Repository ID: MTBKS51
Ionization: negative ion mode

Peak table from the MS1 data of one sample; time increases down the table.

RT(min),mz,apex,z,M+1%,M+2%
15.69,919.663,2.2e1,-,-,-
15.69,832.628,1.9e1,-,-,-
15.69,789.560,1.7e1,-,-,-
15.69,112.987,3.7e1,-,-,-
15.69,992.563,2.6e1,-,-,-
15.69,933.679,2.0e1,-,-,-
15.69,859.643,1.5e1,-,-,-
15.70,406.267,5.1e1,-,-,-
15.70,846.597,2.9e1,-,-,-
15.70,466.336,2.3e1,-,-,-
15.70,687.469,1.3e1,-,-,-
15.72,1027.560,3.9e1,-,-,-
15.72,308.747,1.8e1,-,-,-
15.72,123.902,1.0e1,-,-,-
15.73,496.105,4.3e1,-,-,-
15.73,293.179,3.7e1,-,-,-
15.73,874.679,3.2e1,-,-,-
15.73,905.695,2.5e1,-,-,-
15.73,208.828,2.2e1,-,-,-
15.73,914.677,1.9e1,-,-,-
15.73,132.869,1.8e1,-,-,-
15.73,741.504,1.3e1,-,-,-
15.74,871.642,2.7e1,-,-,-
15.74,479.340,2.6e1,-,-,-
15.74,925.235,2.1e1,-,-,-
15.74,127.875,1.5e1,-,-,-
15.74,201.804,1.3e1,-,-,-
15.75,890.710,3.3e1,-,-,-
15.75,886.679,2.3e1,-,-,-
15.75,918.652,1.8e1,-,-,-
15.75,985.609,1.4e1,-,-,-
15.75,698.504,3.4e1,-,-,-
15.75,407.263,2.6e1,-,-,-
15.75,976.598,2.5e1,-,-,-
15.75,781.630,1.5e1,-,-,-
15.76,899.665,4.5e1,-,-,-
15.76,919.685,2.5e1,1,65,-
15.76,709.559,1.6e1,-,-,-
15.77,495.108,4.7e1,-,-,-
15.77,939.647,1.7e1,-,-,-
